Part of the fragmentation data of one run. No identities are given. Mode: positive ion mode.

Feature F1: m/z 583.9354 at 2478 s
221.255|135; 229.789|190; 251.715|105; 273.751|122; 354.941|138; 376.860|102; 450.347|175; 451.078|100; 459.061|1000; 540.113|119

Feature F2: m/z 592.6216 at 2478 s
251.850|54; 273.736|55; 355.017|35; 377.125|32; 398.904|51; 459.111|337; 540.049|31; 584.005|1000; 584.663|554; 585.583|40

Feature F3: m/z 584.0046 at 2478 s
133.154|100; 177.185|104; 221.260|204; 243.271|103; 251.814|154; 273.763|119; 354.705|94; 377.000|90; 450.490|346; 458.960|1000

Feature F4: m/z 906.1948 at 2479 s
248.990|137; 250.048|47; 251.135|42; 340.985|87; 871.552|473; 872.699|141; 885.594|1000; 886.678|292; 887.741|101; 903.648|35

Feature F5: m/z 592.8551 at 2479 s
273.866|30; 355.052|26; 376.921|29; 398.776|28; 458.859|131; 459.562|94; 540.202|24; 562.178|23; 584.202|1000; 585.186|158

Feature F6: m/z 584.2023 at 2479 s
177.146|88; 221.193|137; 229.754|131; 251.754|155; 265.166|84; 354.908|93; 450.443|277; 459.061|1000; 539.921|81; 562.174|99

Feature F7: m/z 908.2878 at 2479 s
323.137|64; 341.079|1000; 342.188|63; 614.529|151; 615.130|494; 616.141|216; 887.784|41; 889.109|200; 890.221|70; 905.702|47

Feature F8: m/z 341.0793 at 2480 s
187.148|488; 249.068|464; 291.115|65; 305.084|241; 309.191|252; 323.056|1000; 324.106|72

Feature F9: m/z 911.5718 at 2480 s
271.026|21; 341.115|36; 363.079|531; 364.146|31; 637.402|1000; 638.365|234

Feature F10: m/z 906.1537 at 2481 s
249.074|151; 341.037|147; 614.885|81; 871.679|320; 872.745|108; 885.660|1000; 886.670|275; 887.692|87; 888.636|33; 903.873|49

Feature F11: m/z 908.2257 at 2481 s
323.138|62; 341.137|1000; 342.199|57; 614.227|65; 614.976|598; 616.065|123; 887.640|45; 888.770|195; 889.387|157; 890.460|60

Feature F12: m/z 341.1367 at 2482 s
187.058|398; 188.115|23; 249.073|354; 290.966|30; 305.094|179; 309.176|254; 323.093|1000; 324.056|65

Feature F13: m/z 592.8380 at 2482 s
251.756|33; 273.848|31; 295.674|29; 399.047|31; 450.160|23; 458.835|143; 459.556|89; 575.689|25; 584.179|1000; 585.142|141

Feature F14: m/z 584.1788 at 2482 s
177.176|123; 221.248|115; 229.755|199; 265.208|96; 273.732|136; 376.891|105; 450.532|370; 459.059|1000; 540.149|129; 561.950|181

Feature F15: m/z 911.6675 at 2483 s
271.080|25; 341.066|34; 363.104|544; 364.211|31; 637.351|1000; 638.386|226

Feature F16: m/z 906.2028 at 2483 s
249.157|131; 341.126|197; 615.139|95; 871.051|53; 871.667|398; 872.710|116; 885.690|1000; 886.712|365; 887.695|84; 888.716|49

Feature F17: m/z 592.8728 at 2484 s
251.806|27; 273.847|34; 355.001|23; 376.987|24; 398.785|22; 459.081|184; 460.037|25; 562.312|21; 584.215|1000; 585.191|113

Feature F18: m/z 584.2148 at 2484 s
133.167|83; 177.222|87; 221.204|155; 273.798|122; 354.952|151; 450.203|184; 450.974|113; 458.969|1000; 540.093|114; 562.068|88

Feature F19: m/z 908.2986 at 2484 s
323.209|51; 341.137|1000; 342.130|42; 614.418|93; 615.104|590; 616.167|95; 888.177|95; 889.242|332; 905.701|30; 906.705|26

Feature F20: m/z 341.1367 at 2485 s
187.182|357; 249.136|362; 291.121|61; 305.135|185; 309.104|256; 323.161|1000; 324.303|22

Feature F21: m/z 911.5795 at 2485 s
271.062|22; 363.026|551; 364.180|32; 637.406|1000; 638.396|235

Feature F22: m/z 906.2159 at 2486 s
249.108|139; 251.082|48; 341.185|285; 614.903|198; 871.612|476; 872.701|143; 885.638|1000; 886.638|347; 887.657|81; 888.873|55

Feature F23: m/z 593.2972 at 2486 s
273.882|30; 376.987|25; 459.033|145; 460.032|26; 540.226|22; 584.195|1000; 585.211|177

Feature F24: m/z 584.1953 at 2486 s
177.171|90; 221.234|156; 355.010|107; 376.888|81; 398.837|68; 450.348|224; 451.072|88; 459.067|1000; 540.065|76; 562.216|99

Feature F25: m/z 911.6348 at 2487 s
271.149|21; 363.136|554; 364.132|36; 637.282|1000; 638.369|252

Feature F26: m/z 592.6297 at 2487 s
251.805|33; 273.852|38; 376.964|37; 399.112|27; 450.440|27; 459.069|244; 540.210|27; 575.594|27; 584.148|1000; 585.157|105

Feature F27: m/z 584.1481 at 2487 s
133.138|82; 221.251|182; 229.769|127; 251.757|130; 273.737|131; 354.939|125; 398.716|87; 450.446|327; 459.041|1000; 562.108|96

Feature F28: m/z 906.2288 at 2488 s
249.053|155; 341.115|282; 615.186|208; 871.066|69; 871.676|358; 872.698|129; 885.646|1000; 886.649|327; 887.784|94; 888.789|70

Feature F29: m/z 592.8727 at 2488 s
273.790|27; 377.041|22; 421.022|20; 458.822|119; 540.112|28; 584.219|1000; 585.086|93; 585.710|25

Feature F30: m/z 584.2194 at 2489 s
221.132|137; 229.808|219; 273.704|106; 354.710|140; 376.986|104; 450.474|389; 458.850|1000; 459.498|465; 540.187|140; 561.872|109

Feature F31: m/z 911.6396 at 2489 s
271.153|23; 363.051|530; 364.110|31; 637.367|1000; 638.410|230

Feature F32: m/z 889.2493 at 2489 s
249.046|108; 305.177|316; 323.196|355; 341.105|1000; 549.617|362; 615.089|242; 869.672|237; 870.769|155; 871.563|249; 886.794|232

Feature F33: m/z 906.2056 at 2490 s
249.113|145; 341.039|334; 614.992|272; 871.086|75; 871.721|376; 872.675|107; 885.619|1000; 886.740|400; 887.727|76; 888.991|76

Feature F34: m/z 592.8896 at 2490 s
229.740|36; 251.815|46; 273.921|43; 295.852|46; 377.011|39; 459.052|273; 460.052|39; 562.238|38; 584.002|1000; 584.705|621

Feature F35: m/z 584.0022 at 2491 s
133.164|80; 177.096|95; 221.137|148; 273.796|139; 354.841|117; 398.968|73; 450.484|223; 458.999|1000; 540.194|110; 562.087|108

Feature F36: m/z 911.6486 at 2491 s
271.204|22; 363.099|502; 364.111|26; 637.395|1000; 638.449|233

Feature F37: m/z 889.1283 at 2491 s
249.026|168; 305.069|175; 323.186|260; 341.098|1000; 549.659|418; 615.234|216; 868.865|170; 869.701|439; 870.595|153; 871.718|350

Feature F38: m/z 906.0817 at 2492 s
249.101|143; 341.216|138; 604.490|43; 615.017|67; 871.722|428; 872.719|154; 885.637|1000; 886.617|308; 887.708|50; 903.889|61

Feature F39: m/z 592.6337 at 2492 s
251.758|44; 295.714|46; 377.107|38; 459.065|331; 460.004|51; 540.221|55; 562.181|42; 583.998|1000; 584.647|486; 585.593|34

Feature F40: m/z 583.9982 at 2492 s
133.119|77; 177.224|98; 221.264|197; 355.011|116; 376.867|79; 398.870|109; 450.344|263; 459.017|1000; 540.087|137; 562.053|153

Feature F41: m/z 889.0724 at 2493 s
249.188|134; 305.182|306; 323.125|206; 341.043|1000; 549.661|370; 868.715|163; 869.745|506; 870.773|325; 871.496|431; 886.908|717

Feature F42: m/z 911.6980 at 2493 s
271.155|22; 363.161|579; 364.205|30; 637.314|1000; 638.330|242; 639.462|20

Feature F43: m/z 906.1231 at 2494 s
249.095|115; 341.145|176; 615.179|50; 871.631|410; 872.817|109; 885.708|1000; 886.657|285; 887.684|75; 888.606|36; 903.927|78

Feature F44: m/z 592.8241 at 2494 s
273.813|37; 377.057|29; 398.717|26; 450.445|32; 459.039|200; 460.064|25; 540.295|34; 575.690|24; 584.155|1000; 585.169|116

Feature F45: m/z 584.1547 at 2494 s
133.173|79; 221.254|114; 229.818|160; 273.722|120; 354.838|100; 376.899|76; 398.933|85; 450.329|218; 459.013|1000; 540.176|91

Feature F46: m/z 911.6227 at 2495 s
363.095|537; 364.190|30; 637.358|1000; 638.443|231

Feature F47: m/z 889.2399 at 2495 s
249.146|230; 305.168|207; 323.140|325; 341.165|1000; 549.663|340; 614.862|131; 869.629|396; 870.742|145; 871.686|434; 886.878|203

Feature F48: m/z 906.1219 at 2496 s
249.035|146; 341.206|188; 615.045|129; 870.925|48; 871.744|394; 872.685|92; 885.672|1000; 886.666|317; 887.746|92; 888.656|54

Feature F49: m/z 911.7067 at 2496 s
271.124|21; 363.079|557; 364.143|31; 637.440|1000; 638.450|203

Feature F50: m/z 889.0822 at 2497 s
249.189|167; 305.033|236; 323.173|345; 341.227|1000; 549.870|459; 869.654|414; 870.689|477; 871.684|483; 872.803|184; 886.725|445

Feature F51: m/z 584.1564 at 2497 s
133.116|62; 221.219|141; 251.721|142; 265.241|65; 273.798|124; 354.736|83; 450.473|306; 458.979|1000; 540.141|82; 562.206|81

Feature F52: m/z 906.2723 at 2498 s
249.123|161; 341.171|563; 614.505|67; 615.125|250; 871.672|513; 872.651|124; 885.703|1000; 886.734|330; 888.775|76; 903.895|65

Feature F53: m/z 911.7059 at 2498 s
363.035|533; 364.178|31; 637.441|1000; 638.412|189

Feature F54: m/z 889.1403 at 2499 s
249.102|276; 305.025|465; 323.289|293; 341.183|1000; 549.755|575; 868.586|251; 869.649|589; 870.735|269; 871.775|707; 886.810|333

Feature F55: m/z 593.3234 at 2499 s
251.816|29; 273.790|32; 354.924|28; 398.828|30; 459.104|206; 460.091|41; 540.769|24; 583.927|1000; 584.667|683; 585.749|44

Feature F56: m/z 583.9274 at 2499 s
221.163|122; 251.766|152; 295.711|81; 354.943|81; 376.853|110; 398.786|94; 450.486|316; 459.042|1000; 539.937|88; 562.106|116

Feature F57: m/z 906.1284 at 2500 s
249.012|143; 341.179|299; 604.686|56; 615.148|152; 871.715|480; 872.865|110; 885.686|1000; 886.743|324; 887.726|71; 888.595|71

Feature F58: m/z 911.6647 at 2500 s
271.040|23; 363.075|526; 364.189|30; 637.412|1000; 638.338|246

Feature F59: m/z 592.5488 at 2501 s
273.803|39; 295.828|28; 376.965|26; 398.727|30; 399.454|25; 458.859|158; 540.245|28; 576.154|24; 583.262|29; 584.273|1000

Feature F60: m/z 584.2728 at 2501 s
177.150|67; 199.256|81; 221.154|111; 229.889|95; 273.776|141; 354.909|107; 377.009|78; 450.496|247; 458.907|1000; 540.245|124

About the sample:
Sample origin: Halalkaliarchaeum desulfuricum
Instrument: LTQ XL
Setting: hypersaline lake isolate
Material: archaeal biomass lipid extract
Project: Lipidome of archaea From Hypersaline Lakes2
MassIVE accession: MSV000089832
